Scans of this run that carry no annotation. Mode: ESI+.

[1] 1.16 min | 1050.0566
           m/z    rel. int. %
=============================
       129.051            100
       767.024             18
       792.550             34
       847.079             26
       868.672             30
       890.601             12
       944.988             18
      1005.924             16
      1005.988             12
      1023.970             18

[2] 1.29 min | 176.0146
           m/z    rel. int. %
=============================
       100.928             32
       106.968             38
       107.082             33
       120.942             45
       137.938             27
       138.954             90
       139.949             35
       142.984             35
       156.962            100
       158.967             67

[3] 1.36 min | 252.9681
           m/z    rel. int. %
=============================
       145.100             32
       165.902             42
       168.977             43
       177.042             31
       198.923             57
       216.940             61
       230.928             35
       234.946            100
       235.945             36
       236.943             33

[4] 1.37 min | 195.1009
           m/z    rel. int. %
=============================
        97.049             30
       116.931             28
       130.012             31
       136.088             31
       138.950             32
       153.033             26
       156.958            100
       158.975             36
       165.940             26
       174.973             78

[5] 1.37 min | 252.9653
           m/z    rel. int. %
=============================
       121.099             38
       154.077             43
       156.928             43
       173.110             37
       198.925            100
       207.033             38
       216.934             84
       234.945             83
       235.938             44
       249.947             40

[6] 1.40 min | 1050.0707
           m/z    rel. int. %
=============================
       127.072             25
       129.053            100
       301.144             37
       721.741             18
       788.722             18
       853.528             24
       869.570             32
       919.038             21
       933.862             25
      1005.985             18

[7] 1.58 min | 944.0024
           m/z    rel. int. %
=============================
       552.761             13
       698.227             19
       829.312              3
       870.527             14
       902.287              3
       914.507              9
       943.991            100

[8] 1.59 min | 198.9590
           m/z    rel. int. %
=============================
        96.947             48
       105.067             40
       113.958             38
       116.931             41
       120.953             89
       138.951             73
       156.962            100
       158.959             47
       174.973             66
       185.117             36

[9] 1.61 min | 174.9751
           m/z    rel. int. %
=============================
       102.091             32
       116.980             34
       120.933             30
       124.955             34
       138.953             88
       140.956             30
       147.097             30
       156.962            100
       157.960             43
       174.972             51

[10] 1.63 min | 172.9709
           m/z    rel. int. %
=============================
        98.962             52
       110.011             53
       125.029             51
       129.962             46
       130.951             54
       136.974             50
       138.953             56
       150.081             51
       153.060             56
       156.962            100

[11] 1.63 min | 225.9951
           m/z    rel. int. %
=============================
       114.956             52
       116.967             36
       120.948             39
       122.948             41
       126.966             41
       140.956             40
       151.006             42
       156.971            100
       174.983             36
       184.970             84

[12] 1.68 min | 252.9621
           m/z    rel. int. %
=============================
        56.020             35
       156.926             41
       168.982             36
       183.908             30
       191.921             33
       198.930            100
       198.966             31
       216.933             81
       218.936             32
       234.948             67

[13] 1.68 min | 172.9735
           m/z    rel. int. %
=============================
       106.995             35
       116.928             31
       131.996             32
       134.947            100
       138.952             82
       140.977             31
       145.067             34
       152.945             32
       156.963             63
       170.962             37

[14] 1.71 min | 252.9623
           m/z    rel. int. %
=============================
       136.907             45
       140.067             36
       166.960             35
       182.970             47
       200.937             39
       216.945             48
       217.935             35
       230.922             42
       234.947            100
       236.950             35

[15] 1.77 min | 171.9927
           m/z    rel. int. %
=============================
       106.960             86
       116.935             76
       119.898             90
       120.924             65
       120.942             82
       129.987             92
       131.927             80
       138.953             96
       139.027             96
       156.966            100

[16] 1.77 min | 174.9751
           m/z    rel. int. %
=============================
       111.961             60
       116.048             48
       116.972             90
       121.097             54
       122.953             60
       124.973             60
       138.953             55
       141.079             57
       156.960             73
       174.974            100

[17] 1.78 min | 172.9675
           m/z    rel. int. %
=============================
        91.024             38
       106.989             34
       115.968             50
       116.931             61
       118.067             40
       118.951             61
       120.953             43
       134.946             42
       135.991             51
       156.961            100

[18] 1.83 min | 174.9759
           m/z    rel. int. %
=============================
       103.002             32
       105.075             33
       115.964             30
       120.953             27
       122.953             52
       129.072             31
       138.955             70
       140.951             28
       156.963            100
       174.972             70

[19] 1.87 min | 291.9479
           m/z    rel. int. %
=============================
       101.952             39
       150.967             30
       160.127             33
       162.112             30
       178.949             36
       185.911             46
       198.932            100
       230.895             30
       262.951             34
       272.929             34

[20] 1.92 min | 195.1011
           m/z    rel. int. %
=============================
       115.051             53
       116.938             49
       138.951             42
       152.947             43
       154.957             56
       156.961             40
       163.972             54
       169.070             38
       174.973            100
       188.973             47

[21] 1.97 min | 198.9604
           m/z    rel. int. %
=============================
       116.931             75
       120.951             67
       138.954             36
       140.957             45
       156.967            100
       158.972             46
       166.965             35
       170.962             47
       174.974             64
       176.979             44

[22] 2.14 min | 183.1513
           m/z    rel. int. %
=============================
        94.124             30
        98.962            100
       115.053             30
       116.933             43
       120.955             31
       124.974             38
       130.952             35
       133.977             53
       136.975             40
       138.964             62

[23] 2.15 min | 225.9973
           m/z    rel. int. %
=============================
       118.969             83
       126.957             69
       136.940             65
       138.964             95
       148.015             55
       148.949             54
       156.974             58
       165.932             99
       174.986            100
       191.940             52

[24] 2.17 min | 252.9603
           m/z    rel. int. %
=============================
       180.924             31
       187.079             28
       198.931            100
       199.915             25
       199.930             28
       200.926             28
       216.943             35
       234.953             68
       236.942             30
       252.962             24

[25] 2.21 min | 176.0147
           m/z    rel. int. %
=============================
        92.904             51
       101.948             50
       103.054             50
       106.993             60
       129.957             58
       133.979             51
       138.950             52
       156.960            100
       158.967             50
       160.952             52

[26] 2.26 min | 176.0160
           m/z    rel. int. %
=============================
       101.954             34
       116.944             28
       120.935             33
       120.955             31
       134.941             40
       138.953            100
       139.965             31
       140.959             31
       156.961             98
       158.971             34

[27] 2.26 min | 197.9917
           m/z    rel. int. %
=============================
       120.955             28
       122.948             33
       126.948             27
       134.939             31
       136.973             37
       138.951             52
       139.960             33
       140.959             30
       156.961            100
       174.974             74

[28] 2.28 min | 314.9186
           m/z    rel. int. %
=============================
       117.071             40
       183.897             40
       213.916             55
       222.926             45
       231.921             41
       258.894            100
       260.044             44
       276.816             39
       276.905             61
       286.914             45

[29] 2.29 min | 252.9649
           m/z    rel. int. %
=============================
       120.953             24
       175.040             24
       183.911             27
       198.924             69
       209.201             26
       216.936             48
       217.944             22
       218.932             24
       234.952            100
       235.946             23

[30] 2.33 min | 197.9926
           m/z    rel. int. %
=============================
        88.932             42
       106.989             37
       116.932             36
       120.953             30
       125.961             34
       138.952            100
       146.976             34
       156.957             72
       156.981             33
       174.973             78

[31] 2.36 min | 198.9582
           m/z    rel. int. %
=============================
       103.123             62
       117.066             44
       117.958             66
       122.971             43
       138.955             54
       139.951            100
       154.072             48
       158.966             65
       176.971             48
       194.988             44

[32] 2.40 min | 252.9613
           m/z    rel. int. %
=============================
        95.896             46
       116.933             39
       132.097             38
       138.964             38
       183.908             45
       198.930            100
       200.923             50
       216.946             50
       234.954             56
       235.955             40

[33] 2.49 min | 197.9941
           m/z    rel. int. %
=============================
        67.062             36
       100.953             38
       104.952             35
       120.955             37
       132.081             38
       138.955             66
       139.954             36
       156.959             65
       174.009             36
       174.970            100

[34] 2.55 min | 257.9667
           m/z    rel. int. %
=============================
        54.071             51
        98.988             49
       110.110             61
       133.101             49
       151.920             38
       186.921             38
       194.916             42
       208.927             41
       217.927             50
       234.942            100

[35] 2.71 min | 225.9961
           m/z    rel. int. %
=============================
       101.948             38
       104.958             40
       125.937             41
       138.963            100
       154.908             47
       156.971             77
       166.954             41
       167.959             45
       173.904             44
       174.985             46

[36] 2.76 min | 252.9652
           m/z    rel. int. %
=============================
       147.085             32
       155.928             52
       173.926             40
       177.904             34
       198.925             64
       199.932             37
       216.935             60
       234.949            100
       235.951             44
       247.909             38

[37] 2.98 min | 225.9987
           m/z    rel. int. %
=============================
        98.962             46
       114.953             77
       120.938             58
       120.957             47
       122.974            100
       139.962             61
       143.961             45
       144.985             52
       173.926             53
       193.980             51

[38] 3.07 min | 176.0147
           m/z    rel. int. %
=============================
        88.951             37
       116.978             42
       121.062             37
       122.948             67
       138.954            100
       139.951             40
       140.963             64
       156.969             76
       157.965             49
       158.969             51

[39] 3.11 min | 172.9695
           m/z    rel. int. %
=============================
       106.994            100
       112.958             48
       117.081             73
       126.075            100
       127.079             59
       134.943             89
       138.955             75
       151.954             71
       152.954             79
       156.965             88

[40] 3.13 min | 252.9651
           m/z    rel. int. %
=============================
       134.944            100
       138.962             41
       183.010             58
       198.931             77
       199.910             42
       200.921             43
       216.936             75
       217.944             47
       220.960             48
       234.951             66

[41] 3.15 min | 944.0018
           m/z    rel. int. %
=============================
       142.176              3
       451.104              4
       703.929             20
       710.408             23
       830.743             18
       842.579             29
       859.860             20
       943.994            100

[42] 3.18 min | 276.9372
           m/z    rel. int. %
=============================
       123.121             48
       134.942             37
       195.080             41
       198.929             37
       203.918             37
       216.961             35
       234.950            100
       237.934             41
       240.931             38
       251.906             51

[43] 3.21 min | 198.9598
           m/z    rel. int. %
=============================
        94.994             31
       106.990             33
       122.950             38
       134.944             37
       138.955             38
       152.063             38
       154.997             34
       156.968            100
       158.969             67
       174.976             81

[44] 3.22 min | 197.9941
           m/z    rel. int. %
=============================
        96.935             24
       100.954             27
       120.940             27
       138.954             51
       140.959             31
       156.961            100
       158.982             29
       174.970             50
       174.990             50
       176.979             26

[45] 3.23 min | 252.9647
           m/z    rel. int. %
=============================
       106.077             34
       146.914             42
       156.976             50
       167.993             52
       183.908             40
       198.927            100
       200.933             34
       220.937             36
       234.950             80
       236.947             40

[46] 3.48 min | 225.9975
           m/z    rel. int. %
=============================
       116.063             47
       116.905             46
       128.061             64
       138.965            100
       140.951             51
       148.942             44
       156.969             62
       162.982             68
       163.112             51
       166.958             44

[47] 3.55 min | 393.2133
           m/z    rel. int. %
=============================
       107.047             38
       148.088             34
       149.020             46
       211.145             36
       249.098             40
       250.870             32
       291.891             32
       369.869             46
       391.213             36
       393.209            100

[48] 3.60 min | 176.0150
           m/z    rel. int. %
=============================
       118.963             44
       122.949             82
       123.948             48
       138.949            100
       138.965             55
       141.979             48
       156.964             46
       157.964             49
       170.962             47
       172.998             46

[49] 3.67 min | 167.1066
           m/z    rel. int. %
=============================
        88.952            100
        92.010              5
        95.061             52
       146.983             48
       153.951             46
       163.908             24

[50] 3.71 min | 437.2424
           m/z    rel. int. %
=============================
       111.121             81
       148.973             92
       237.108             94
       270.868             85
       297.838            100
       314.034             81
       315.882             83
       350.880             87
       368.163             94
       383.251             85

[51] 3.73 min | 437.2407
           m/z    rel. int. %
=============================
       185.092              7
       193.069              5
       201.108              6
       259.002              5
       274.124              5
       309.211              6
       332.175              7
       361.942              6
       372.219              7
       437.236            100

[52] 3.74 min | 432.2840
           m/z    rel. int. %
=============================
       177.114             52
       221.137             47
       266.314             49
       278.298             49
       283.170             58
       299.103             47
       369.848             49
       388.109             58
       407.866             58
       415.251            100

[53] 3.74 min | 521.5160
           m/z    rel. int. %
=============================
       101.064             54
       136.077             42
       203.102             45
       298.890             50
       339.983             49
       373.907             43
       437.782             50
       465.020             47
       501.816             42
       507.492            100

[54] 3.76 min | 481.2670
           m/z    rel. int. %
=============================
       147.116             18
       209.068             13
       244.088             12
       254.159             12
       296.931             12
       311.015             19
       383.317             14
       384.428             14
       412.291             13
       481.262            100

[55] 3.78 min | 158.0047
           m/z    rel. int. %
=============================
       106.963            100
       106.993             52
       115.967             65
       116.932             42
       124.898             57
       124.971             55
       134.976             42
       143.067             42
       153.016             43
       156.079             52

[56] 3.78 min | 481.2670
           m/z    rel. int. %
=============================
       127.103             11
       130.053             12
       139.006             10
       235.154              9
       294.949             10
       358.874             12
       375.016             10
       387.811             13
       460.751             12
       481.263            100

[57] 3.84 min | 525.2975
           m/z    rel. int. %
=============================
       129.072            100
       164.920             70
       215.085             74
       286.173             67
       335.962             98
       347.192             74
       379.857             93
       391.824             72
       415.876             93
       463.468             86

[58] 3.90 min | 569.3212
           m/z    rel. int. %
=============================
       173.066             16
       338.901             22
       348.844             19
       401.854             17
       417.175             19
       435.216             21
       442.496             20
       524.552             24
       567.314             16
       569.314            100

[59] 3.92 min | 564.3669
           m/z    rel. int. %
=============================
       114.056             55
       116.074             57
       126.093             52
       133.086            100
       158.909             53
       211.143             60
       391.449             56
       402.206             52
       481.931             52
       502.235             52

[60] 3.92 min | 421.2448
           m/z    rel. int. %
=============================
       120.087             26
       130.032             21
       167.052             22
       296.178             22
       311.170             22
       344.889             21
       359.217             24
       366.889             26
       419.239             21
       421.241            100

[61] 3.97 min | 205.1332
           m/z    rel. int. %
=============================
       102.972            100
       116.952             51
       130.082             47
       134.944             43
       156.972             50
       164.959             47
       169.943             47
       174.964             53
       188.957             46
       189.132             46

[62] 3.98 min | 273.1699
           m/z    rel. int. %
=============================
        58.893             51
       118.952             41
       131.083             43
       156.094             50
       198.126            100
       198.931             52
       216.942             77
       226.957             55
       234.953             76
       264.965             52

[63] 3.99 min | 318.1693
           m/z    rel. int. %
=============================
       106.892             39
       125.056             33
       134.113             34
       144.080             35
       164.028             34
       205.130            100
       250.927             32
       255.115             31
       295.113             41
       302.105             42

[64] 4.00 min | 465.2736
           m/z    rel. int. %
=============================
       211.144             89
       249.111            100
       262.970             96
       304.848             85
       309.259             87
       311.054             92
       330.885             85
       339.136             85
       351.970             92
       412.295             85

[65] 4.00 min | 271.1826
           m/z    rel. int. %
=============================
       131.090             62
       140.102             52
       175.950             48
       184.106             48
       187.913             52
       198.128            100
       198.940             56
       241.057             50
       241.152             47
       271.186             57

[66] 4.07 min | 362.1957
           m/z    rel. int. %
=============================
       154.933             42
       164.916             40
       205.130             39
       226.114             42
       269.108             42
       290.902             42
       295.907             42
       304.129             42
       321.903             42
       362.192            100

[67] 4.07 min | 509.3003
           m/z    rel. int. %
=============================
       154.037             79
       250.838             85
       310.886             75
       316.866            100
       325.178             85
       332.857             96
       382.931             90
       408.903             88
       438.253             88
       442.065             77

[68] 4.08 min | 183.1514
           m/z    rel. int. %
=============================
        98.964             50
        99.971             53
       101.949             45
       112.920             44
       126.971             52
       130.946             45
       133.979            100
       156.067             57
       156.979             53
       157.016             46

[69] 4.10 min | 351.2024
           m/z    rel. int. %
=============================
        98.091             52
       121.104             49
       132.101             54
       133.084            100
       251.015             65
       281.886             51
       295.079             52
       314.359             50
       322.049             52
       345.129             49

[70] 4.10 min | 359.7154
           m/z    rel. int. %
=============================
       141.150             76
       178.113             66
       194.916             70
       216.858             85
       235.078             67
       243.924            100
       246.829             81
       260.908             63
       282.876             87
       288.889             79

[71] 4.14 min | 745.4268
           m/z    rel. int. %
=============================
       115.036             34
       167.068             24
       325.225             23
       410.850             31
       559.261             38
       580.728             25
       585.366             23
       592.737             34
       718.355             26
       745.417            100

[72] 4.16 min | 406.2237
           m/z    rel. int. %
=============================
       144.073            100
       223.089             56
       224.131             50
       225.142             50
       232.097             57
       254.906             57
       299.906             50
       348.075             55
       358.346             51
       396.336             54

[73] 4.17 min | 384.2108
           m/z    rel. int. %
=============================
       102.066             11
       133.091              8
       177.109              6
       178.121             16
       183.148             16
       205.131            100
       206.126              7
       249.900              6
       274.117              6
       329.370              6

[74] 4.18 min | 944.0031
           m/z    rel. int. %
=============================
       243.125             96
       367.103             76
       413.246            100
       558.842             89
       633.007             76
       644.329             80
       721.794             96
       723.142             72
       764.435             67
       813.679             91

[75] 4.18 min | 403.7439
           m/z    rel. int. %
=============================
       131.088             90
       183.083             84
       226.165             94
       292.963             98
       294.881             92
       301.144             94
       326.159             88
       333.882             88
       341.239            100
       351.940             90

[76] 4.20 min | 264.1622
           m/z    rel. int. %
=============================
       113.135             28
       137.084             60
       138.053             52
       150.093             43
       155.004             34
       181.074             47
       223.943             32
       228.891             28
       234.954             47
       264.160            100

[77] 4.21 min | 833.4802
           m/z    rel. int. %
=============================
       136.072             66
       190.047            100
       212.150             94
       296.099             79
       371.766             77
       466.854             72
       615.128             87
       666.781             74
       691.998             94
       830.404             66

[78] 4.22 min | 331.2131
           m/z    rel. int. %
=============================
       173.008             12
       206.884             13
       218.102             14
       226.965             13
       240.902             13
       242.914             12
       269.919             15
       279.894             14
       302.919             14
       331.208            100

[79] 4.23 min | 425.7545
           m/z    rel. int. %
=============================
       133.090            100
       165.085             59
       177.113             56
       185.116             57
       317.199             70
       323.082             57
       350.869             69
       364.081             59
       369.375             70
       373.272             64

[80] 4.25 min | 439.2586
           m/z    rel. int. %
=============================
       133.085             77
       144.074            100
       168.021             46
       177.114             82
       296.994             46
       309.106             59
       335.142             46
       364.845             47
       407.191             46
       437.224             62

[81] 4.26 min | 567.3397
           m/z    rel. int. %
=============================
       161.095             47
       185.098             39
       243.057             39
       337.109             39
       396.229             47
       413.926             39
       424.977             38
       438.854             39
       565.330             42
       567.332            100

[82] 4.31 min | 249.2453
           m/z    rel. int. %
=============================
       115.059             51
       119.058             50
       141.146            100
       160.975             45
       165.036             46
       167.008             48
       184.967             43
       212.991             44
       219.097             52
       223.934             54

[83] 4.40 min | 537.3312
           m/z    rel. int. %
=============================
       189.097             81
       366.352             79
       381.908             86
       409.951             95
       428.401            100
       442.489             93
       458.805             97
       484.903             83
       496.281             81
       535.297             97

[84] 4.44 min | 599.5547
           m/z    rel. int. %
=============================
       140.143             31
       272.061             17
       285.096             16
       318.086             17
       325.172             18
       368.901             16
       453.843             17
       487.425             30
       569.435             16
       599.547            100

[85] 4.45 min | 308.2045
           m/z    rel. int. %
=============================
       147.909             26
       149.041             29
       156.938             20
       210.126            100
       211.133             20
       222.860             21
       238.157             20
       240.914             21
       258.928             20
       279.169             25

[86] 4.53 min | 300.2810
           m/z    rel. int. %
=============================
       127.912             70
       140.147             82
       179.079            100
       185.125             75
       233.908             66
       238.871             67
       248.004             72
       263.732             69
       269.102             66
       273.120             81

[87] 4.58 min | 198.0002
           m/z    rel. int. %
=============================
       105.071             31
       116.931             30
       117.932             30
       120.953             29
       138.953             81
       138.983             37
       156.964            100
       159.073             32
       174.973             94
       176.977             53

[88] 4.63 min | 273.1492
           m/z    rel. int. %
=============================
        99.949             43
       176.143             72
       191.075             38
       195.116             39
       197.095             55
       198.935             75
       199.092             57
       216.939             41
       234.950            100
       249.165             40

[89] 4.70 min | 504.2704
           m/z    rel. int. %
=============================
        93.021             37
       208.128             37
       250.083             39
       258.144             37
       323.148             44
       416.980             50
       439.053             70
       492.841             47
       501.776             55
       504.264            100

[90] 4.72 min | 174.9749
           m/z    rel. int. %
=============================
        71.911             73
       106.966             87
       117.058             70
       121.942             80
       133.978            100
       138.953             95
       142.081             80
       145.081             93
       156.960             82
       158.966             75

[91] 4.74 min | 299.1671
           m/z    rel. int. %
=============================
       139.072             88
       185.130             69
       185.930             68
       198.912             71
       206.927             66
       223.122             78
       235.114             80
       243.200             90
       266.955            100
       278.904             76

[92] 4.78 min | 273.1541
           m/z    rel. int. %
=============================
       109.107             48
       113.988             48
       148.122             54
       201.116             44
       204.996             53
       206.092             48
       234.949             69
       244.129            100
       253.135             57
       257.975             49

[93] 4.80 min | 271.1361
           m/z    rel. int. %
=============================
        97.029             50
       105.075             45
       125.061             49
       129.083             57
       143.031             51
       151.146             49
       156.057             46
       158.100             49
       228.184             48
       239.182            100

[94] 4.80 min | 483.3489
           m/z    rel. int. %
=============================
       119.004             47
       184.070             50
       198.119             54
       228.187             49
       288.159             60
       335.247             53
       337.275             55
       342.299             58
       412.286            100
       413.282             48

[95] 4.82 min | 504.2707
           m/z    rel. int. %
=============================
       118.091             96
       205.127             77
       220.103            100
       271.130             96
       314.073             92
       326.925             77
       373.126             81
       440.848             79
       462.162             98
       468.249             96

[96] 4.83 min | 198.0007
           m/z    rel. int. %
=============================
       116.929             29
       122.951             68
       130.082             28
       138.956            100
       140.957             47
       156.958             33
       156.974             53
       157.963             29
       158.955             35
       174.974             42

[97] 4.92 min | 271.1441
           m/z    rel. int. %
=============================
       107.088             46
       131.086             39
       132.997             45
       134.071             35
       195.094             39
       199.958            100
       201.094             35
       223.134             46
       229.059             36
       249.155             35

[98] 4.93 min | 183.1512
           m/z    rel. int. %
=============================
        95.087             49
       102.091             58
       115.967            100
       120.953             45
       126.968             47
       130.078             50
       133.980             58
       137.974             53
       138.955             42
       140.963             50

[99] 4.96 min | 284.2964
           m/z    rel. int. %
=============================
       107.084             80
       110.976             78
       126.035             95
       162.129             83
       167.001             83
       176.095             92
       197.117             97
       224.158            100
       236.080             92
       251.852             86

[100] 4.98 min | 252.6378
           m/z    rel. int. %
=============================
       163.040             51
       163.114             57
       193.895             54
       195.099             57
       197.106             49
       216.940            100
       219.926             53
       224.910             57
       238.186             76
       239.943             52

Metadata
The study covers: Acropora, Porites
Acquired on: maXis
Preparation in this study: Tissue discs extracted in 70% methanol/30% water; Bruker maXis qTOF, water-acetonitrile gradient with 0.1% formic acid, 0.5 ml/min, positive mode data-dependent MS/MS.
Study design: Coral holobionts on remote reef islands were sampled along transects across the interface with competing algae or other corals. Samples A to E run from coral, through the interaction zone, into the competitor. The study tests how self versus non-self interactions change the coral metabolome.
Transect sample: C
Setting: Malden island
Extract: 70% methanol
Material: coral or algae tissue disc
Method: maXis qTOF positive mode
Title: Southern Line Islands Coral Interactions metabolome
